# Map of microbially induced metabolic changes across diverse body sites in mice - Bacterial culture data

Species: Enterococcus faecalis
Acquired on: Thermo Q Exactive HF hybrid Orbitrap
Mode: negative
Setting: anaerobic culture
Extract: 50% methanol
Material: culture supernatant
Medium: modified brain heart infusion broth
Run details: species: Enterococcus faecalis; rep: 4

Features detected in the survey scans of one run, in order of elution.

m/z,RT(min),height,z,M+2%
144.890,3.34,1.2e4,-,-
117.055,3.35,7.4e4,-,-
204.050,3.35,5.6e4,-,-
89.017,3.35,4.2e4,-,-
213.888,3.35,2.5e4,-,-
309.108,3.35,2.2e4,-,-
261.063,3.35,2.2e4,-,-
351.786,3.35,1.7e4,-,-
325.139,3.35,1.7e4,-,-
261.774,3.35,1.3e4,-,-
250.107,3.35,1.2e4,-,-
332.085,3.35,1.1e4,-,-
89.018,3.36,4.2e4,-,-
310.103,3.36,2.5e4,-,-
243.043,3.36,1.6e4,-,-
451.181,3.36,1.2e4,-,-
115.944,3.36,1.2e4,-,-
89.029,3.37,3.2e4,-,-
89.031,3.37,3.2e4,-,-
323.084,3.37,2.8e4,-,-
100.926,3.37,2.5e4,-,-
198.807,3.37,1.4e4,-,-
89.018,3.39,3.5e4,-,-
318.069,3.39,1.3e4,-,-
279.058,3.39,1.2e4,-,-
100.914,3.40,4.0e4,-,-
115.897,3.40,1.4e4,-,-
246.846,3.40,1.3e4,-,-
249.807,3.40,1.2e4,-,-
186.954,3.41,3.4e4,-,-
412.052,3.41,1.2e4,-,-
325.100,3.42,1.6e4,-,-
83.025,3.43,6.3e4,-,-
89.040,3.43,5.2e4,-,-
89.018,3.43,3.9e4,-,-
146.921,3.44,5.3e4,-,-
89.030,3.44,4.5e4,-,-
89.018,3.44,3.7e4,-,-
100.914,3.44,3.6e4,-,-
430.200,3.44,1.4e4,-,-
180.878,3.44,1.4e4,-,-
109.999,3.45,3.6e4,-,-
100.952,3.45,3.6e4,-,-
250.071,3.45,2.9e4,-,-
231.966,3.45,2.2e4,-,-
298.103,3.45,1.2e4,-,-
243.097,3.47,6.7e4,1,-
89.031,3.47,3.8e4,-,-
121.981,3.47,2.7e4,-,-
212.055,3.48,4.3e4,-,-
107.956,3.48,2.1e4,-,-
273.108,3.48,1.2e4,-,-
302.087,3.48,1.2e4,-,-
329.134,3.49,7.2e4,1,-
157.025,3.49,2.5e4,-,-
287.123,3.49,1.5e4,-,-
88.800,3.49,1.3e4,-,-
89.029,3.50,3.6e4,-,-
249.807,3.50,2.5e4,-,-
226.799,3.50,1.3e4,-,-
226.801,3.51,2.0e4,-,-
158.045,3.51,1.9e4,-,-
287.745,3.51,1.8e4,-,-
351.079,3.51,1.3e4,-,-
318.736,3.52,6.3e4,-,-
226.829,3.52,5.8e4,-,-
224.802,3.52,5.0e4,-,-
100.915,3.52,2.6e4,-,-
289.742,3.52,1.7e4,-,-
271.091,3.52,1.2e4,-,-
266.063,3.53,4.5e4,-,-
100.952,3.53,3.2e4,-,-
189.033,3.53,2.5e4,-,-
89.009,3.54,1.0e5,-,-
144.045,3.54,1.4e4,-,-
115.943,3.54,1.1e4,-,-
59.996,3.55,2.2e4,-,-
330.166,3.55,1.9e4,-,-
240.134,3.56,4.1e4,-,-
89.017,3.56,3.1e4,-,-
100.914,3.56,2.7e4,-,-
98.949,3.56,2.5e4,-,-
157.871,3.56,1.9e4,-,-
276.111,3.56,1.3e4,-,-
89.019,3.57,2.9e4,-,-
89.029,3.57,2.8e4,-,-
267.071,3.57,2.3e4,-,-
346.103,3.57,1.7e4,-,-
274.118,3.57,1.5e4,-,-
96.960,3.58,5.9e4,-,-
89.031,3.58,4.0e4,-,-
124.954,3.58,3.0e4,-,-
243.080,3.59,1.2e4,-,-
129.019,3.61,8.9e4,1,-
71.014,3.61,6.8e4,-,-
89.017,3.61,2.9e4,-,-
144.959,3.62,5.6e4,-,-
131.034,3.62,2.4e4,-,-
286.014,3.62,2.2e4,-,-
362.134,3.62,1.8e4,-,-
203.049,3.62,1.3e4,-,-
225.060,3.63,1.1e5,-,-
206.048,3.63,6.7e4,-,-
102.019,3.63,5.8e4,-,-
245.971,3.63,2.2e4,-,-
173.045,3.63,1.8e4,-,-
318.108,3.63,1.7e4,-,-
89.249,3.63,1.5e4,-,-
245.965,3.64,4.8e4,-,-
113.024,3.64,4.2e4,-,-
89.017,3.64,3.3e4,-,-
174.076,3.64,3.1e4,-,-
177.040,3.64,1.1e4,-,-
232.931,3.65,4.6e4,-,-
137.891,3.65,1.2e4,-,-
89.029,3.66,3.3e4,-,-
199.977,3.66,2.4e4,-,-
132.900,3.66,1.8e4,-,-
227.959,3.66,1.6e4,-,-
257.030,3.66,1.3e4,-,-
412.052,3.66,1.2e4,-,-
135.894,3.67,3.6e4,-,-
174.022,3.67,3.5e4,-,-
263.123,3.67,3.5e4,-,-
258.108,3.67,2.9e4,-,-
272.103,3.67,2.1e4,-,-
289.103,3.67,2.1e4,-,-
415.043,3.67,1.8e4,-,-
221.053,3.67,1.7e4,-,-
422.116,3.67,1.5e4,-,-
200.068,3.67,1.5e4,-,-
285.105,3.67,1.4e4,-,-
298.996,3.67,1.2e4,-,-
209.069,3.67,1.1e4,-,-
241.972,3.68,8.3e4,-,-
311.085,3.68,5.7e4,1,-
107.025,3.68,3.2e4,-,-
174.040,3.68,3.1e4,-,-
306.069,3.68,2.3e4,-,-
284.087,3.68,2.2e4,-,-
155.082,3.68,2.0e4,-,-
343.022,3.68,1.8e4,-,-
265.074,3.68,1.5e4,-,-
373.171,3.68,1.3e4,-,-
94.004,3.69,8.0e4,-,-
379.134,3.69,5.1e4,1,-
267.058,3.69,3.2e4,-,-
399.150,3.69,2.4e4,-,-
90.028,3.69,1.8e4,-,-
427.131,3.69,1.3e4,-,-
225.956,3.69,1.1e4,-,-
321.108,3.70,2.6e4,-,-
416.154,3.70,2.2e4,-,-
152.022,3.70,2.1e4,-,-
348.105,3.70,1.4e4,-,-
196.072,3.70,1.2e4,-,-
138.055,3.70,1.2e4,-,-
388.124,3.70,1.1e4,-,-
155.951,3.71,9.0e4,-,-
250.950,3.71,3.4e4,-,-
89.018,3.71,2.7e4,-,-
263.038,3.71,2.1e4,-,-
343.089,3.71,1.4e4,-,-
395.999,3.71,1.2e4,-,-
245.092,3.71,1.2e4,-,-
294.082,3.71,1.1e4,-,-
180.059,3.72,2.7e4,-,-
89.031,3.72,2.5e4,-,-
231.043,3.72,1.5e4,-,-
157.871,3.73,2.2e4,-,-
227.959,3.73,1.6e4,-,-
306.093,3.75,3.8e4,-,-
155.034,3.75,3.4e4,-,-
116.035,3.76,7.5e4,-,-
89.030,3.76,2.3e4,-,-
119.036,3.76,2.1e4,-,-
165.041,3.76,1.1e4,-,-
59.013,3.77,1.5e4,-,-
317.125,3.77,1.2e4,-,-
100.914,3.78,1.8e4,-,-
93.009,3.80,6.4e4,-,-
143.034,3.80,6.2e4,-,-
222.810,3.80,4.4e4,-,-
157.871,3.80,2.6e4,-,-
89.031,3.80,2.4e4,-,-
231.076,3.80,2.4e4,-,-
285.054,3.80,1.7e4,-,-
89.009,3.81,2.3e4,-,-
617.226,3.81,1.1e4,-,-
89.030,3.82,2.2e4,-,-
102.932,3.83,5.9e4,-,-
249.807,3.83,3.5e4,-,-
151.947,3.83,1.4e4,-,-
120.012,3.83,1.1e4,-,-
98.939,3.84,1.2e5,-,-
116.920,3.84,1.1e5,-,-
93.009,3.84,7.0e4,-,-
215.103,3.84,3.7e4,-,-
281.088,3.84,3.0e4,-,-
93.045,3.86,9.7e4,-,-
230.066,3.86,3.7e4,-,-
227.959,3.86,2.0e4,-,-
240.079,3.86,1.2e4,-,-
70.029,3.87,1.8e4,-,-
309.173,3.88,1.7e4,-,-
245.816,3.88,1.2e4,-,-
159.077,3.89,7.6e4,-,-
222.810,3.89,5.8e4,-,-
283.102,3.89,5.3e4,1,-
270.941,3.89,3.0e4,-,-
227.959,3.89,2.0e4,-,-
299.032,3.89,1.6e4,-,-
269.853,3.89,1.4e4,-,-
74.962,3.89,1.2e4,-,-
216.853,3.89,1.1e4,-,-
216.821,3.91,1.4e4,-,-
246.064,3.91,1.1e4,-,-
300.119,3.92,3.1e4,-,-
290.862,3.92,2.1e4,-,-
325.118,3.92,2.1e4,-,-
89.017,3.92,1.8e4,-,-
229.047,3.92,1.6e4,-,-
176.874,3.92,1.4e4,-,-
222.810,3.93,6.1e4,-,-
256.093,3.93,4.8e4,1,-
245.817,3.93,3.2e4,-,-
196.097,3.93,3.1e4,-,-
203.905,3.93,1.7e4,-,-
158.900,3.94,1.0e5,-,-
199.880,3.94,9.5e4,-,-
206.854,3.94,6.3e4,-,-
289.830,3.94,6.3e4,-,-
182.873,3.94,5.5e4,-,-
155.906,3.94,4.4e4,-,-
293.178,3.94,3.8e4,-,-
169.989,3.94,3.8e4,-,-
229.860,3.94,3.5e4,-,-
262.833,3.94,3.2e4,-,-
156.066,3.94,2.7e4,-,-
201.926,3.94,2.7e4,-,-
239.827,3.94,2.4e4,-,-
185.844,3.94,2.4e4,-,-
89.018,3.94,2.3e4,-,-
259.900,3.94,2.3e4,-,-
285.839,3.94,2.2e4,-,-
268.821,3.94,2.2e4,-,-
179.879,3.94,2.0e4,-,-
274.857,3.94,1.9e4,-,-
208.851,3.94,1.7e4,-,-
343.081,3.94,1.6e4,-,-
313.868,3.94,1.6e4,-,-
214.934,3.94,1.5e4,-,-
97.968,3.94,1.3e4,-,-
89.008,3.96,8.8e4,-,-
183.847,3.96,3.3e4,-,-
121.913,3.96,2.0e4,-,-
277.103,3.96,2.0e4,-,-
58.979,3.96,1.5e4,-,-
272.997,3.96,1.4e4,-,-
372.095,3.96,1.3e4,-,-
114.055,3.97,1.0e5,-,-
89.040,3.97,7.7e4,-,-
236.894,3.97,2.2e4,-,-
89.019,3.97,2.0e4,-,-
276.053,3.98,4.0e4,-,-
216.087,3.98,3.6e4,-,-
304.046,3.98,3.3e4,-,-
291.957,3.98,2.9e4,-,-
89.029,3.98,2.4e4,-,-
318.894,3.98,1.5e4,-,-
264.086,3.98,1.4e4,-,-
232.974,3.99,8.6e4,1,-
187.071,3.99,5.8e4,-,-
157.871,3.99,4.3e4,-,-
184.072,3.99,3.3e4,-,-
278.979,3.99,3.0e4,-,-
238.032,3.99,2.8e4,-,-
226.829,3.99,2.2e4,-,-
316.897,3.99,2.2e4,-,-
260.020,3.99,2.2e4,-,-
89.031,3.99,1.8e4,-,-
143.045,3.99,1.7e4,-,-
352.150,3.99,1.6e4,-,-
323.005,3.99,1.6e4,-,-
229.118,3.99,1.3e4,-,-
128.071,3.99,1.1e4,-,-
146.045,4.00,9.0e4,-,-
265.147,4.00,9.0e4,-,-
113.035,4.00,4.3e4,-,-
292.081,4.00,3.5e4,1,-
184.061,4.00,3.0e4,-,-
352.873,4.00,1.6e4,-,-
354.871,4.00,1.4e4,-,-
247.108,4.00,1.3e4,-,-
89.028,4.01,2.2e4,-,-
621.323,4.01,1.1e4,-,-
102.056,4.02,1.6e4,-,-
159.869,4.02,1.5e4,-,-
145.061,4.02,1.4e4,-,-
285.063,4.02,1.2e4,-,-
226.801,4.03,2.5e4,-,-
187.041,4.03,2.0e4,-,-
248.059,4.03,1.6e4,-,-
90.029,4.03,1.4e4,-,-
334.103,4.03,1.2e4,-,-
89.040,4.05,1.2e5,-,-
249.087,4.05,9.5e4,1,-
318.736,4.05,7.5e4,-,-
224.802,4.05,6.8e4,-,-
132.867,4.05,3.7e4,-,-
213.888,4.05,2.4e4,-,-
97.931,4.05,2.3e4,-,-
89.019,4.05,2.0e4,-,-
310.095,4.05,2.0e4,-,-
246.846,4.05,2.0e4,-,-
244.849,4.05,1.7e4,-,-
93.009,4.05,1.6e4,-,-
134.865,4.05,1.5e4,-,-
226.799,4.05,1.2e4,-,-
274.118,4.06,8.9e4,1,-
295.092,4.06,8.1e4,1,-
312.191,4.06,5.3e4,1,-
339.118,4.06,3.9e4,1,-
257.113,4.06,3.9e4,-,-
134.864,4.06,2.2e4,-,-
245.971,4.06,2.1e4,-,-
89.030,4.06,2.0e4,-,-
89.017,4.06,1.8e4,-,-
257.818,4.06,1.3e4,-,-
315.975,4.06,1.2e4,-,-
246.043,4.06,1.2e4,-,-
320.124,4.06,1.1e4,-,-
229.951,4.07,7.8e4,-,-
249.807,4.07,7.6e4,-,-
183.040,4.07,3.6e4,-,-
157.870,4.07,3.1e4,-,-
364.150,4.07,2.4e4,-,-
227.959,4.07,2.0e4,-,-
219.076,4.07,1.9e4,-,-
292.092,4.07,1.4e4,-,-
328.063,4.07,1.2e4,-,-
107.025,4.08,3.7e4,-,-
244.081,4.08,3.1e4,-,-
314.134,4.08,2.8e4,-,-
89.031,4.08,2.3e4,-,-
89.020,4.08,2.2e4,-,-
287.745,4.08,1.9e4,-,-
158.014,4.08,1.6e4,-,-
289.742,4.08,1.6e4,-,-
127.002,4.08,1.5e4,-,-
139.051,4.08,1.2e4,-,-
157.050,4.09,1.4e4,-,-
89.040,4.10,7.8e4,-,-
146.982,4.10,6.1e4,-,-
201.087,4.10,2.7e4,-,-
89.029,4.10,1.9e4,-,-
215.066,4.10,1.2e4,-,-
222.810,4.12,6.4e4,-,-
182.873,4.12,3.0e4,-,-
121.051,4.12,1.8e4,-,-
118.924,4.12,1.4e4,-,-
212.038,4.13,3.8e4,-,-
89.041,4.13,2.8e4,-,-
185.949,4.13,2.1e4,-,-
380.712,4.13,1.4e4,-,-
198.022,4.14,1.4e4,-,-
89.019,4.14,1.1e4,-,-
212.055,4.14,1.1e4,-,-
168.066,4.15,1.8e4,-,-
309.173,4.15,1.4e4,-,-
141.019,4.15,1.2e4,-,-
222.076,4.16,6.2e4,1,-
293.178,4.16,2.5e4,-,-
179.883,4.16,1.8e4,-,-
148.979,4.16,1.8e4,-,-
293.048,4.16,1.2e4,-,-
345.119,4.16,1.1e4,-,-
222.810,4.17,6.4e4,-,-
213.087,4.17,4.1e4,-,-
299.114,4.17,3.2e4,-,-
197.092,4.17,3.1e4,-,-
215.103,4.17,1.4e4,-,-
179.879,4.17,1.3e4,-,-
82.954,4.18,4.6e4,-,-
236.894,4.18,2.1e4,-,-
208.851,4.18,1.5e4,-,-
265.831,4.18,1.3e4,-,-
207.038,4.20,1.3e4,-,-
89.020,4.20,1.3e4,-,-
180.876,4.21,7.6e4,-,-
148.043,4.21,6.8e4,-,-
265.147,4.21,5.3e4,1,-
328.186,4.21,4.1e4,1,-
314.113,4.21,3.9e4,-,-
253.043,4.21,2.6e4,-,-
155.906,4.21,2.5e4,-,-
365.118,4.21,1.3e4,-,-
191.049,4.22,7.9e4,1,-
141.066,4.22,4.1e4,-,-
412.171,4.22,3.4e4,1,-
